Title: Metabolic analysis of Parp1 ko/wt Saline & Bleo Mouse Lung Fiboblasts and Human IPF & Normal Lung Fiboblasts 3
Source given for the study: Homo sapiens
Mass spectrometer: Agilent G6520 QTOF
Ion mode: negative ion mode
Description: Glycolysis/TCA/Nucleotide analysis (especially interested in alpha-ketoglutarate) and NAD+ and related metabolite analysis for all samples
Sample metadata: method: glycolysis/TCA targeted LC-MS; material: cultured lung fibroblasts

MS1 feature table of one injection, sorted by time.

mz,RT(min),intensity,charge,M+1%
192.954,22.18,5.8e2,-,-
235.183,22.18,5.1e2,-,-
121.030,22.18,4.6e2,-,-
214.915,22.20,5.5e2,-,-
982.418,22.20,5.3e2,-,-
211.928,22.21,5.6e2,-,-
395.866,22.25,5.0e2,-,-
379.908,22.25,4.7e2,-,-
197.043,22.28,7.8e2,-,-
395.863,22.28,4.7e2,-,-
364.889,22.30,8.5e2,-,-
197.038,22.30,8.4e2,-,-
909.049,22.30,4.9e2,-,-
256.235,22.31,9.0e2,-,-
287.913,22.31,7.8e2,-,-
310.900,22.31,7.3e2,-,-
380.905,22.35,7.0e2,-,-
116.970,22.35,6.5e2,-,-
241.214,22.35,5.5e2,-,-
209.066,22.35,5.4e2,-,-
143.107,22.36,8.2e2,-,-
978.966,22.36,6.2e2,-,-
214.914,22.40,7.6e2,-,-
196.903,22.40,6.9e2,-,-
329.922,22.41,1.1e3,-,-
364.886,22.41,6.9e2,-,-
173.077,22.41,4.8e2,-,-
121.031,22.41,4.7e2,-,-
983.995,22.43,9.8e2,-,-
193.054,22.43,7.6e2,-,-
284.267,22.44,8.0e2,-,-
116.965,22.44,7.3e2,-,-
152.938,22.46,4.6e2,-,-
274.884,22.48,5.6e2,-,-
1007.989,22.49,5.6e2,-,-
130.087,22.51,5.8e2,-,-
176.045,22.53,9.3e2,-,-
184.984,22.53,6.4e2,-,-
331.918,22.54,9.0e2,-,-
186.973,22.54,6.0e2,-,-
249.036,22.56,1.1e3,-,-
487.284,22.56,8.8e2,-,-
969.005,22.56,4.8e2,-,-
260.915,22.58,1.1e3,-,-
248.969,22.58,1.0e3,-,-
152.936,22.59,6.0e2,-,-
177.037,22.59,5.9e2,-,-
230.915,22.59,5.2e2,-,-
184.987,22.61,7.5e2,-,-
1034.986,22.61,5.2e2,-,-
534.812,22.63,5.0e2,-,-
281.252,22.63,4.8e2,-,-
352.858,22.63,4.8e2,-,-
211.930,22.63,4.5e2,-,-
487.281,22.64,9.9e2,-,-
1005.970,22.64,7.2e2,-,-
197.041,22.64,6.9e2,-,-
559.929,22.64,5.2e2,-,-
335.900,22.66,1.1e3,-,-
372.970,22.66,9.8e2,-,-
285.098,22.68,1.1e3,-,-
156.946,22.68,1.1e3,-,-
260.919,22.68,9.4e2,-,-
463.992,22.68,6.6e2,-,-
489.282,22.68,4.9e2,-,-
338.897,22.69,9.4e2,-,-
338.990,22.69,8.2e2,-,-
378.990,22.71,7.6e2,-,-
310.904,22.71,5.9e2,-,-
426.021,22.71,5.4e2,-,-
1005.015,22.74,1.1e3,-,-
1140.038,22.74,1.1e3,-,-
757.977,22.74,1.0e3,-,-
930.022,22.74,9.6e2,-,-
429.015,22.74,9.5e2,-,-
1184.037,22.74,9.1e2,-,-
565.956,22.74,8.3e2,-,-
734.021,22.74,7.5e2,-,-
337.231,22.74,7.5e2,-,-
783.997,22.74,7.1e2,-,-
299.202,22.74,6.8e2,-,-
198.957,22.74,5.6e2,-,-
1017.002,22.76,1.0e3,-,-
245.916,22.76,8.7e2,-,-
365.032,22.76,6.8e2,-,-
753.008,22.76,6.8e2,-,-
1188.224,22.76,6.6e2,-,-
726.038,22.76,6.3e2,-,-
544.965,22.76,5.8e2,-,-
130.086,22.76,5.5e2,-,-
402.974,22.76,5.5e2,-,-
347.009,22.78,9.2e2,-,-
117.014,22.78,6.2e2,-,-
397.864,22.78,5.5e2,-,-
248.971,22.79,8.7e2,-,-
214.913,22.79,5.6e2,-,-
372.971,22.81,8.6e2,-,-
443.012,22.81,7.0e2,-,-
276.929,22.84,8.5e2,-,-
364.887,22.86,7.5e2,-,-
470.253,22.86,5.0e2,-,-
269.247,22.89,1.1e3,-,-
940.002,22.89,1.0e3,-,-
909.043,22.89,8.5e2,-,-
504.980,22.89,6.8e2,-,-
150.936,22.89,5.7e2,-,-
1006.974,22.89,5.4e2,-,-
287.910,22.94,8.4e2,-,-
378.985,22.94,8.0e2,-,-
253.212,22.94,6.0e2,-,-
518.841,22.94,4.6e2,-,-
397.869,22.94,4.5e2,-,-
299.004,22.96,5.7e2,-,-
518.850,22.96,5.5e2,-,-
989.024,22.98,4.7e2,-,-
999.013,22.99,1.1e3,-,-
241.215,22.99,1.0e3,-,-
329.922,22.99,7.9e2,-,-
281.244,22.99,7.4e2,-,-
276.929,23.02,1.2e3,-,-
310.900,23.02,8.9e2,-,-
196.903,23.07,7.0e2,-,-
255.822,23.11,4.7e2,-,-
230.915,23.12,5.0e2,-,-
191.017,23.14,1.0e3,-,-
276.934,23.14,9.3e2,-,-
331.916,23.14,9.2e2,-,-
174.056,23.16,5.2e2,-,-
211.931,23.16,4.9e2,-,-
248.971,23.17,8.7e2,-,-
186.973,23.17,6.3e2,-,-
489.276,23.19,6.4e2,-,-
235.181,23.19,5.5e2,-,-
208.069,23.21,6.9e2,-,-
241.217,23.21,5.9e2,-,-
284.270,23.22,4.9e2,-,-
378.986,23.24,5.0e2,-,-
395.870,23.24,4.7e2,-,-
263.053,23.24,4.5e2,-,-
299.002,23.26,4.8e2,-,-
380.904,23.27,9.2e2,-,-
379.910,23.27,5.5e2,-,-
289.908,23.27,4.9e2,-,-
257.816,23.29,4.8e2,-,-
414.872,23.29,4.5e2,-,-
241.214,23.31,5.7e2,-,-
395.863,23.31,5.2e2,-,-
152.937,23.32,5.6e2,-,-
284.266,23.34,7.3e2,-,-
198.953,23.34,5.8e2,-,-
487.285,23.36,6.7e2,-,-
176.982,23.37,7.5e2,-,-
310.899,23.37,6.8e2,-,-
197.041,23.37,4.8e2,-,-
338.989,23.39,8.0e2,-,-
709.943,23.39,4.7e2,-,-
337.897,23.42,1.1e3,-,-
969.000,23.42,5.0e2,-,-
439.873,23.44,5.8e2,-,-
397.865,23.44,4.6e2,-,-
398.867,23.47,4.6e2,-,-
352.855,23.47,4.5e2,-,-
984.005,23.49,1.1e3,-,-
518.844,23.49,5.9e2,-,-
212.929,23.49,5.2e2,-,-
249.037,23.51,1.1e3,-,-
311.909,23.51,1.1e3,-,-
310.901,23.51,7.5e2,-,-
171.137,23.52,5.6e2,-,-
214.915,23.54,5.8e2,-,-
223.020,23.56,9.0e2,-,-
728.998,23.56,8.3e2,-,-
281.248,23.56,6.3e2,-,-
1177.245,23.56,6.2e2,-,-
940.000,23.56,4.8e2,-,-
989.006,23.56,4.8e2,-,-
338.894,23.57,1.0e3,-,-
194.903,23.57,9.7e2,-,-
439.878,23.57,5.8e2,-,-
119.136,23.59,9.9e2,-,-
372.966,23.59,5.4e2,-,-
518.855,23.59,5.1e2,-,-
274.881,23.59,4.9e2,-,-
380.905,23.61,1.1e3,-,-
379.907,23.61,5.8e2,-,-
442.866,23.61,4.7e2,-,-
176.043,23.62,9.4e2,-,-
414.878,23.62,4.7e2,-,-
176.979,23.64,5.7e2,-,-
290.898,23.64,4.6e2,-,-
285.096,23.65,8.3e2,-,-
230.913,23.65,6.4e2,-,-
197.042,23.67,5.2e2,-,-
253.015,23.67,4.6e2,-,-
331.917,23.69,1.1e3,-,-
208.071,23.69,8.3e2,-,-
380.899,23.69,7.3e2,-,-
263.055,23.69,4.6e2,-,-
313.907,23.70,1.2e3,-,-
248.972,23.70,5.9e2,-,-
261.056,23.72,9.5e2,-,-
196.903,23.72,4.8e2,-,-
329.921,23.74,9.4e2,-,-
287.909,23.74,8.4e2,-,-
983.991,23.74,8.1e2,-,-
214.913,23.74,6.7e2,-,-
116.968,23.74,6.5e2,-,-
248.041,23.74,5.2e2,-,-
489.286,23.74,4.8e2,-,-
193.053,23.75,8.0e2,-,-
177.043,23.75,5.3e2,-,-
191.019,23.79,1.1e3,-,-
487.286,23.79,7.0e2,-,-
1007.990,23.79,6.1e2,-,-
338.987,23.79,5.9e2,-,-
989.018,23.79,4.5e2,-,-
439.873,23.82,6.6e2,-,-
256.235,23.85,9.9e2,-,-
1005.970,23.85,9.5e2,-,-
518.847,23.85,5.9e2,-,-
338.895,23.87,1.1e3,-,-
284.264,23.87,5.2e2,-,-
603.959,23.87,4.7e2,-,-
274.878,23.87,4.7e2,-,-
1008.002,23.87,4.5e2,-,-
152.935,23.89,7.4e2,-,-
115.075,23.89,7.4e2,-,-
909.052,23.89,5.9e2,-,-
276.931,23.90,1.2e3,-,-
249.035,23.90,1.0e3,-,-
982.289,23.90,9.6e2,-,-
248.967,23.90,6.7e2,-,-
186.973,23.92,7.3e2,-,-
171.136,23.92,6.1e2,-,-
241.217,23.94,4.5e2,-,-
378.989,23.95,5.9e2,-,-
372.968,23.97,5.9e2,-,-
209.068,23.97,5.4e2,-,-
318.887,23.97,4.6e2,-,-
325.014,23.99,6.9e2,-,-
284.268,23.99,5.5e2,-,-
275.933,23.99,4.9e2,-,-
984.011,24.00,1.0e3,-,-
176.045,24.00,9.4e2,-,-
211.930,24.00,4.8e2,-,-
260.919,24.05,1.1e3,-,-
121.029,24.05,5.1e2,-,-
152.938,24.07,5.9e2,-,-
441.866,24.07,4.6e2,-,-
157.123,24.09,9.8e2,-,-
601.945,24.09,7.8e2,-,-
364.892,24.09,4.9e2,-,-
276.933,24.10,1.1e3,-,-
581.956,24.10,5.4e2,-,-
311.913,24.12,1.0e3,-,-
395.865,24.12,5.7e2,-,-
285.100,24.14,1.0e3,-,-
116.967,24.14,9.5e2,-,-
983.996,24.17,1.0e3,-,-
299.002,24.17,5.5e2,-,-
989.021,24.17,5.0e2,-,-
230.915,24.17,4.5e2,-,-
338.896,24.20,8.3e2,-,-
143.107,24.20,7.2e2,-,-
397.861,24.20,6.2e2,-,-
176.981,24.20,5.3e2,-,-
249.040,24.22,1.0e3,-,-
331.922,24.22,9.8e2,-,-
227.199,24.23,5.1e2,-,-
981.682,24.23,4.6e2,-,-
272.881,24.27,8.5e2,-,-
354.954,24.27,5.4e2,-,-
214.913,24.28,7.9e2,-,-
212.933,24.28,4.6e2,-,-
96.968,24.30,5.3e2,-,-
119.135,24.32,9.5e2,-,-
274.879,24.32,6.0e2,-,-
518.845,24.32,4.5e2,-,-
311.913,24.33,9.7e2,-,-
256.236,24.35,9.2e2,-,-
230.911,24.35,5.9e2,-,-
194.906,24.37,9.1e2,-,-
176.984,24.37,6.1e2,-,-
959.977,24.38,1.0e3,-,-
248.040,24.40,5.6e2,-,-
260.919,24.43,9.4e2,-,-
198.954,24.43,5.7e2,-,-
310.901,24.45,1.0e3,-,-
263.051,24.45,5.7e2,-,-
191.020,24.47,8.0e2,-,-
134.895,24.47,6.0e2,-,-
285.100,24.48,8.9e2,-,-
121.034,24.48,7.0e2,-,-
581.956,24.48,5.3e2,-,-
96.968,24.48,4.7e2,-,-
395.868,24.48,4.6e2,-,-
350.861,24.50,4.5e2,-,-
248.971,24.52,6.7e2,-,-
324.944,24.52,4.6e2,-,-
318.889,24.53,6.1e2,-,-
134.892,24.53,5.2e2,-,-
174.057,24.53,5.1e2,-,-
194.908,24.55,8.9e2,-,-
186.971,24.58,7.2e2,-,-
152.937,24.58,5.8e2,-,-
241.215,24.58,4.8e2,-,-
338.894,24.60,7.4e2,-,-
211.930,24.60,6.3e2,-,-
397.864,24.62,4.7e2,-,-
981.691,24.65,7.0e2,-,-
364.886,24.65,6.9e2,-,-
440.871,24.67,1.1e3,-,-
744.083,24.67,6.0e2,-,-
1007.985,24.67,5.8e2,-,-
281.249,24.67,5.3e2,-,-
311.909,24.70,1.2e3,-,-
364.891,24.70,7.7e2,-,-
198.953,24.70,6.5e2,-,-
518.846,24.70,5.4e2,-,-
199.000,24.70,5.3e2,-,-
487.286,24.72,7.4e2,-,-
196.902,24.72,5.3e2,-,-
191.017,24.75,9.5e2,-,-
260.916,24.75,9.4e2,-,-
534.807,24.75,4.6e2,-,-
581.956,24.77,5.8e2,-,-
212.929,24.78,5.3e2,-,-
709.937,24.78,4.6e2,-,-
274.879,24.80,6.0e2,-,-
197.042,24.80,5.7e2,-,-
982.296,24.81,8.1e2,-,-
287.913,24.81,5.7e2,-,-
198.997,24.81,5.3e2,-,-
272.881,24.83,1.1e3,-,-
474.841,24.83,9.2e2,-,-
186.975,24.83,7.0e2,-,-
214.912,24.83,5.2e2,-,-
214.916,24.85,6.6e2,-,-
241.217,24.85,6.5e2,-,-
364.889,24.85,6.1e2,-,-
984.015,24.86,9.3e2,-,-
311.911,24.90,1.0e3,-,-
193.054,24.90,9.6e2,-,-
198.954,24.90,6.1e2,-,-
134.896,24.90,4.5e2,-,-
176.044,24.91,1.1e3,-,-
152.937,24.93,7.1e2,-,-
1008.001,24.93,6.2e2,-,-
115.076,24.93,6.0e2,-,-
209.065,24.93,5.8e2,-,-
272.886,24.95,9.8e2,-,-
285.098,24.95,9.5e2,-,-
284.265,24.95,5.8e2,-,-
152.934,24.95,5.1e2,-,-
211.930,24.96,5.3e2,-,-
256.235,24.98,9.5e2,-,-
1034.990,24.98,6.2e2,-,-
143.106,24.98,5.7e2,-,-
261.059,25.01,9.4e2,-,-
208.071,25.01,7.7e2,-,-
198.996,25.01,6.9e2,-,-
395.864,25.03,5.3e2,-,-
121.031,25.03,5.0e2,-,-
364.883,25.03,4.9e2,-,-
263.052,25.05,4.7e2,-,-
338.893,25.06,7.4e2,-,-
176.977,25.06,6.2e2,-,-
197.038,25.06,4.8e2,-,-
191.020,25.08,8.5e2,-,-
856.978,25.08,5.8e2,-,-
171.134,25.08,5.1e2,-,-
177.039,25.08,4.6e2,-,-
379.911,25.08,4.6e2,-,-
337.897,25.10,1.1e3,-,-
958.248,25.10,5.3e2,-,-
318.887,25.10,5.2e2,-,-
274.881,25.11,6.2e2,-,-
909.054,25.11,4.7e2,-,-
338.895,25.13,8.4e2,-,-
134.893,25.13,6.0e2,-,-
255.819,25.15,4.5e2,-,-
310.900,25.20,8.3e2,-,-
173.076,25.21,6.7e2,-,-
176.982,25.21,5.6e2,-,-
518.849,25.21,4.9e2,-,-
263.052,25.23,6.4e2,-,-
354.952,25.30,5.2e2,-,-
397.865,25.31,5.6e2,-,-
198.998,25.31,5.1e2,-,-
1063.012,25.33,6.3e2,-,-
1010.026,25.33,4.8e2,-,-
709.940,25.36,6.4e2,-,-
909.052,25.36,5.4e2,-,-
299.003,25.36,4.8e2,-,-
581.951,25.38,5.3e2,-,-
177.037,25.39,5.9e2,-,-
186.973,25.46,7.1e2,-,-
313.908,25.48,8.9e2,-,-
856.973,25.48,5.3e2,-,-
274.882,25.48,5.2e2,-,-
